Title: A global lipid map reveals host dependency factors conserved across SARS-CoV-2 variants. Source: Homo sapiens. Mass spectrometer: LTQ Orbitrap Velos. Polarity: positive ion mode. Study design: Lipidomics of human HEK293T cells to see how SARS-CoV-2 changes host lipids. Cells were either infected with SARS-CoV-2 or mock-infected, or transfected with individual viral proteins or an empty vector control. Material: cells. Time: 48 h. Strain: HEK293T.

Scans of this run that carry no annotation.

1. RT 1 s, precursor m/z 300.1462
(107.0588 5%)
(123.0908 10%)
(155.1872 12%)
(222.0558 6%)
(227.2762 9%)
(228.2627 15%)
(254.1627 12%)
(258.2535 9%)
(268.2197 62%)
(281.2564 21%)
(282.2695 100%)
(283.1672 51%)

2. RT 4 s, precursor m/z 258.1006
(98.8512 1%)
(111.8507 1%)
(126.0916 1%)
(131.0418 1%)
(250.7259 1%)
(258.0974 100%)

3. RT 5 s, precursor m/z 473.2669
(151.1902 4%)
(179.1497 5%)
(255.1774 7%)
(296.9749 22%)
(299.2053 17%)
(313.0989 8%)
(320.3112 41%)
(354.9091 3%)
(357.0638 32%)
(369.0684 10%)
(387.8830 27%)
(397.2491 16%)
(401.2433 18%)
(411.1920 19%)
(413.2612 48%)
(414.9832 100%)
(420.8706 63%)
(427.3431 11%)
(429.0280 16%)
(454.6573 15%)
(456.4810 16%)

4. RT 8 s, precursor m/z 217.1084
(85.1124 4%)
(129.0667 4%)
(155.1726 64%)
(157.0469 11%)
(158.0746 9%)
(173.2003 100%)
(199.0598 90%)

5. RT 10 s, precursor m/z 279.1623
(107.0870 38%)
(220.9734 100%)
(279.1591 58%)

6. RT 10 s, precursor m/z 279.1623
(111.0915 5%)
(119.1025 20%)
(131.1009 17%)
(141.0584 14%)
(149.1264 92%)
(165.1857 3%)
(192.1822 17%)
(205.1431 100%)
(219.1826 15%)
(221.2178 33%)
(261.2242 62%)

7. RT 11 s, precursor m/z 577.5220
(135.0559 16%)
(178.1026 9%)
(181.1702 22%)
(197.0377 18%)
(231.2355 19%)
(239.2818 18%)
(247.1202 25%)
(265.2256 100%)
(313.2571 16%)
(340.2589 11%)
(369.1252 13%)
(371.2519 13%)
(379.0287 15%)
(493.0571 24%)
(500.2458 9%)
(501.1687 10%)
(503.2944 11%)
(519.7427 17%)
(524.7054 14%)
(531.9739 33%)
(546.8472 17%)
(560.2084 56%)

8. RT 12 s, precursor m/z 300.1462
(122.9543 5%)
(157.1196 9%)
(184.1716 24%)
(200.2320 14%)
(209.1206 11%)
(229.1963 5%)
(240.2786 7%)
(241.1526 6%)
(254.1632 10%)
(255.1640 11%)
(258.2640 15%)
(268.3250 73%)
(281.2110 18%)
(282.3220 100%)
(283.2219 32%)

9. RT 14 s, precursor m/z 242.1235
(58.0454 4%)
(59.0275 7%)
(116.0875 12%)
(142.1479 5%)
(154.0344 11%)
(162.8307 10%)
(165.1000 9%)
(206.0485 11%)
(214.1873 20%)
(224.1281 100%)
(225.2332 84%)

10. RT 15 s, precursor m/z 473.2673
(193.1500 5%)
(239.1037 16%)
(260.8216 4%)
(271.1758 12%)
(289.2220 27%)
(311.2396 4%)
(357.2985 33%)
(360.2490 18%)
(369.4408 10%)
(385.1836 8%)
(388.2459 7%)
(391.2081 100%)
(399.3097 27%)
(401.2937 12%)
(404.9428 21%)
(413.1322 12%)
(414.9873 35%)
(441.1821 9%)
(455.4946 3%)
(456.6816 5%)
(466.2017 3%)

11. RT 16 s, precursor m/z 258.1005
(94.0578 1%)
(151.8334 1%)
(158.0550 1%)
(258.0973 100%)

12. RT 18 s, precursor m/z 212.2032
(58.0375 7%)
(118.1311 16%)
(126.0749 28%)
(136.0997 22%)
(138.1758 30%)
(141.0973 28%)
(152.1289 47%)
(153.0706 9%)
(169.9702 12%)
(178.0932 52%)
(179.1141 100%)
(180.2099 31%)
(194.0861 23%)
(195.1523 5%)

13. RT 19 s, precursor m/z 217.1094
(83.0691 2%)
(85.0050 5%)
(110.9294 25%)
(129.0651 4%)
(138.9166 12%)
(147.0942 7%)
(155.0136 64%)
(173.1287 100%)
(183.0048 22%)
(199.1264 59%)
(200.2529 3%)

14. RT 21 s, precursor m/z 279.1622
(99.0656 4%)
(135.1715 4%)
(153.1690 7%)
(155.0778 2%)
(161.2034 4%)
(171.1620 14%)
(187.2311 2%)
(193.1980 9%)
(201.2436 4%)
(205.1266 100%)
(221.2463 14%)
(237.9327 4%)
(243.2786 4%)
(250.1984 3%)
(251.2466 16%)
(261.2184 71%)

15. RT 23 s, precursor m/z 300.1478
(99.0334 14%)
(112.1350 4%)
(123.1469 8%)
(139.1096 12%)
(152.0837 20%)
(179.0402 14%)
(224.2833 3%)
(252.2237 10%)
(273.2720 2%)
(281.1846 13%)
(283.2829 100%)

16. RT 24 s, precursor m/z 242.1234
(114.1279 10%)
(130.1641 4%)
(166.1033 21%)
(182.2301 20%)
(200.0261 11%)
(223.2665 27%)
(225.1504 100%)

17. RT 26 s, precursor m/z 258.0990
(170.8845 2%)
(174.0229 1%)
(184.9551 1%)
(203.7748 1%)
(221.0790 1%)
(225.7754 1%)
(258.0971 100%)

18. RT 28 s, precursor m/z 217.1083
(129.0770 3%)
(155.1089 66%)
(158.0443 5%)
(159.1921 11%)
(173.1018 100%)
(199.1818 71%)

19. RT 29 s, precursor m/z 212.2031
(127.1428 4%)
(136.1243 100%)
(141.1169 11%)
(142.1339 16%)
(152.1882 33%)
(153.1762 80%)
(155.1199 8%)
(156.8374 75%)
(178.2038 74%)
(178.8491 22%)
(180.1994 29%)

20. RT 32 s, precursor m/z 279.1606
(81.0853 6%)
(101.0573 13%)
(127.1602 20%)
(133.1166 3%)
(139.1575 12%)
(148.9769 58%)
(167.1507 15%)
(177.1747 4%)
(195.1964 49%)
(197.1169 12%)
(205.2041 100%)
(218.9878 25%)
(233.2663 16%)
(238.0687 12%)
(261.2050 38%)

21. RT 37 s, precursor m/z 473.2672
(123.0223 7%)
(133.0632 11%)
(197.0283 9%)
(282.2109 43%)
(299.1598 17%)
(313.2867 12%)
(323.2210 19%)
(339.3527 10%)
(385.4452 5%)
(391.0423 100%)
(399.2257 40%)
(412.2989 4%)
(413.1924 22%)
(415.0889 21%)
(429.4266 11%)
(438.2283 19%)
(441.5349 22%)
(446.8611 3%)
(455.1328 10%)
(456.3721 21%)

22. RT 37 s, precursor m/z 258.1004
(126.0600 1%)
(134.8815 1%)
(171.1242 1%)
(182.0489 2%)
(195.1081 2%)
(208.9411 1%)
(213.1648 2%)
(225.0417 2%)
(258.0986 100%)

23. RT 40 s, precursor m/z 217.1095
(111.1459 9%)
(117.0777 12%)
(155.1088 45%)
(176.0848 3%)
(199.1217 100%)

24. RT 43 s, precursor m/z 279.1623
(100.0352 33%)
(207.0151 29%)
(220.9712 100%)

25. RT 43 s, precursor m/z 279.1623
(79.1134 2%)
(93.1204 11%)
(105.0873 15%)
(109.0273 4%)
(133.0862 5%)
(147.1706 3%)
(149.0222 17%)
(151.1056 12%)
(177.1488 4%)
(201.2243 2%)
(205.0207 100%)
(208.0973 4%)
(219.1253 12%)
(221.2078 2%)
(223.0140 7%)
(237.1598 9%)
(250.1750 1%)
(261.2122 28%)

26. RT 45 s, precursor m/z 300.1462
(123.0584 69%)
(128.9845 40%)
(137.1003 13%)
(156.9865 24%)
(177.0994 32%)
(201.1485 12%)
(213.0947 21%)
(225.2663 50%)
(237.1658 43%)
(240.2710 32%)
(240.9321 6%)
(242.1719 28%)
(254.1925 46%)
(255.2476 19%)
(269.8146 45%)
(282.2182 83%)
(283.2162 100%)

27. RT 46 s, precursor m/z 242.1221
(117.1012 48%)
(126.8634 16%)
(140.0813 28%)
(142.1786 8%)
(160.1477 13%)
(206.2304 8%)
(207.2044 6%)
(224.2853 100%)
(225.2066 93%)

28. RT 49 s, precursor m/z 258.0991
(111.9296 2%)
(115.8999 2%)
(116.8736 2%)
(118.9418 2%)
(119.9521 2%)
(173.1939 2%)
(258.0973 100%)

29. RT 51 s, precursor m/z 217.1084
(97.1163 4%)
(111.1428 18%)
(130.1265 10%)
(147.1031 3%)
(155.1690 45%)
(157.0909 13%)
(158.0048 4%)
(173.1961 100%)
(175.1001 4%)
(199.1866 70%)

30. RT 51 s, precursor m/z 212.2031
(72.1470 60%)
(86.2184 100%)
(136.2018 36%)
(140.3872 10%)
(150.2191 9%)
(152.1743 58%)
(153.1650 11%)
(154.2258 18%)
(167.2669 9%)
(168.2593 20%)
(179.3547 5%)
(180.2652 15%)
(194.3641 16%)
(195.2958 25%)

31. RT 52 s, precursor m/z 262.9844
(81.0281 3%)
(95.0862 13%)
(105.0390 100%)
(123.1400 14%)
(153.1816 7%)
(155.1584 19%)
(202.9937 6%)
(204.9536 6%)
(206.1189 11%)
(221.1294 7%)
(227.2753 16%)
(244.0735 7%)
(246.1132 15%)

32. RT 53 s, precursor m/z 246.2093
(188.9280 31%)
(211.0960 100%)
(228.2895 87%)
(229.2893 5%)

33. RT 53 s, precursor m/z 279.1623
(130.9818 34%)
(149.0242 44%)
(177.8531 38%)
(185.9141 35%)
(220.9714 100%)

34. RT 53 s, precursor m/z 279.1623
(131.1717 12%)
(146.9570 5%)
(149.0985 35%)
(159.0237 3%)
(167.2112 10%)
(195.2023 10%)
(197.1175 4%)
(205.0763 100%)
(207.2541 7%)
(208.1771 2%)
(223.1928 1%)
(243.3021 6%)
(261.3000 27%)

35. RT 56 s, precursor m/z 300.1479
(70.8852 4%)
(125.0927 4%)
(151.0164 29%)
(171.2111 50%)
(183.1053 15%)
(199.2036 7%)
(268.2817 100%)

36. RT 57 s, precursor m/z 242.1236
(110.1290 3%)
(152.1909 5%)
(168.1728 15%)
(189.2403 2%)
(196.2328 26%)
(224.2544 100%)
(225.1721 57%)

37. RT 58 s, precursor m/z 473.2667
(197.2425 24%)
(209.1410 49%)
(239.0895 15%)
(251.2237 65%)
(253.1685 22%)
(303.1241 27%)
(309.3828 11%)
(341.1679 12%)
(353.3488 34%)
(357.3820 100%)
(389.0911 26%)
(391.0279 52%)
(411.3502 5%)
(413.0905 54%)
(415.0817 42%)
(427.2762 27%)
(429.4698 61%)
(442.3702 26%)
(456.4098 73%)

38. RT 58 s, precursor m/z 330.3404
(94.9282 1%)
(104.9920 1%)
(144.8576 1%)
(160.9285 1%)
(199.0029 1%)
(209.7840 1%)
(275.1925 1%)
(330.3380 100%)

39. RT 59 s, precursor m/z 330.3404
(85.1031 26%)
(88.0436 8%)
(122.9987 20%)
(137.0888 7%)
(184.1150 16%)
(196.1938 4%)
(196.9857 47%)
(212.0789 16%)
(247.2573 40%)
(247.9600 33%)
(249.0369 36%)
(251.2159 34%)
(252.0833 73%)
(259.1761 8%)
(271.3319 12%)
(272.2849 30%)
(286.0917 52%)
(294.2903 37%)
(313.3604 100%)

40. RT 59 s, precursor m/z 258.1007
(92.0990 2%)
(162.8779 2%)
(162.8898 1%)
(169.9506 2%)
(181.8009 2%)
(244.1894 2%)
(258.0972 100%)

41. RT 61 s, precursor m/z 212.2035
(113.0031 55%)
(125.1674 32%)
(126.1534 46%)
(127.1404 60%)
(136.1442 100%)
(140.1121 41%)
(153.1656 40%)
(155.1881 16%)
(177.1412 19%)
(179.0343 61%)
(195.1674 37%)

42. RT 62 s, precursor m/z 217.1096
(109.1446 14%)
(155.0407 100%)
(157.0812 6%)
(158.1918 5%)
(173.1364 65%)
(199.1238 71%)

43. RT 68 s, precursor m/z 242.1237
(101.1098 5%)
(138.1704 9%)
(207.1670 27%)
(224.2181 100%)
(225.2458 16%)

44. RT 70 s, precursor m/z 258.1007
(118.9206 2%)
(127.0203 2%)
(150.1575 1%)
(217.2581 2%)
(236.9005 2%)
(258.0974 100%)

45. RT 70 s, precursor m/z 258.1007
(56.0660 8%)
(125.1193 12%)
(213.2580 5%)
(240.1749 100%)
(241.2127 14%)

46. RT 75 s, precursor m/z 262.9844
(104.9871 80%)
(123.1244 14%)
(150.1645 22%)
(216.1292 30%)
(245.2374 100%)

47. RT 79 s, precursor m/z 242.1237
(102.0065 4%)
(105.9771 8%)
(142.1805 23%)
(201.0827 8%)
(207.1618 11%)
(214.2700 9%)
(224.2639 99%)
(225.2320 100%)

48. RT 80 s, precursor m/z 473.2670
(197.1046 40%)
(225.0889 5%)
(246.2080 10%)
(284.1665 4%)
(315.1868 21%)
(325.1397 34%)
(341.2713 21%)
(359.0877 19%)
(367.9415 19%)
(383.4341 32%)
(391.0511 100%)
(415.0259 15%)
(429.2562 75%)
(435.2233 18%)
(441.4533 14%)
(455.9528 7%)
(458.4097 46%)

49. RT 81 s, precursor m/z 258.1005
(94.8855 2%)
(99.9436 2%)
(119.1456 2%)
(121.1443 1%)
(172.2196 2%)
(180.9548 2%)
(225.0555 2%)
(251.1955 2%)
(258.0973 100%)

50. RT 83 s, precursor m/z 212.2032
(72.2198 100%)
(86.1521 94%)
(123.9667 6%)
(125.1163 9%)
(126.1738 5%)
(137.2644 18%)
(140.1938 56%)
(148.2432 16%)
(152.1899 38%)
(153.2330 57%)
(166.3954 22%)
(178.2469 56%)
(179.3449 21%)
(180.2454 23%)
(194.3434 58%)
(195.3023 48%)

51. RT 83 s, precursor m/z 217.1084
(82.9800 10%)
(128.9400 11%)
(147.1009 4%)
(155.1285 79%)
(157.0254 6%)
(173.1196 100%)
(189.1006 9%)

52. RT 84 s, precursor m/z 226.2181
(136.1229 15%)
(144.1258 24%)
(148.1702 21%)
(155.1775 21%)
(169.0560 4%)
(193.0853 31%)
(208.2485 100%)
(209.2137 84%)
(210.1646 5%)

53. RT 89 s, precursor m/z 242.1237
(83.0027 14%)
(87.8885 32%)
(126.1407 39%)
(142.1711 15%)
(149.0551 52%)
(158.1615 48%)
(183.1840 62%)
(222.8158 31%)
(225.2487 100%)

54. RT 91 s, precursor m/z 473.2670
(241.1966 16%)
(255.2494 16%)
(283.2725 17%)
(291.0195 10%)
(307.3217 18%)
(315.2637 18%)
(327.2943 26%)
(331.1066 10%)
(337.0167 16%)
(341.0888 29%)
(353.3207 17%)
(388.4430 15%)
(391.1832 30%)
(401.2553 10%)
(413.1495 48%)
(415.2625 100%)
(423.3699 24%)
(429.0410 25%)
(431.2707 11%)
(452.9754 33%)
(455.4260 24%)
(456.5319 52%)

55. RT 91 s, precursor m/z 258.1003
(94.9530 2%)
(107.9685 2%)
(130.9350 2%)
(199.9714 2%)
(225.0308 3%)
(258.0973 100%)

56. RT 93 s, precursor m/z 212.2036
(73.0671 21%)
(124.0719 34%)
(148.8727 4%)
(184.1906 100%)
(194.2220 95%)

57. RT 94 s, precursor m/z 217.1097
(111.1387 5%)
(125.1565 5%)
(155.0731 80%)
(158.0714 2%)
(173.2109 100%)

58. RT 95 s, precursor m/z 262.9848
(105.0902 100%)
(132.0453 5%)
(150.8875 11%)
(178.9697 27%)
(199.2196 42%)
(204.2214 28%)
(221.1735 7%)
(222.0161 18%)
(244.1410 62%)
(245.1395 99%)

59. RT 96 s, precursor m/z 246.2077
(148.1383 100%)
(163.0023 35%)
(164.8828 18%)
(204.1403 5%)
(228.2443 50%)

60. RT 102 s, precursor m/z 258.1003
(99.9787 2%)
(146.8934 2%)
(195.9079 2%)
(199.9495 2%)
(258.0969 100%)

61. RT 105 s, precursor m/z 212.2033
(72.0830 93%)
(109.0876 29%)
(111.1384 14%)
(126.1684 23%)
(136.1644 100%)
(138.1082 6%)
(141.1073 89%)
(168.2055 18%)
(170.1180 19%)
(179.2271 82%)
(180.1472 43%)
(193.8031 53%)
(195.1906 94%)

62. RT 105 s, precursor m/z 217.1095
(111.0445 5%)
(113.8970 3%)
(155.0712 27%)
(173.0821 16%)
(217.1074 100%)

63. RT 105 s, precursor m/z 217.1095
(155.1313 100%)
(158.1190 7%)
(171.1836 3%)
(173.1130 88%)
(199.2553 80%)
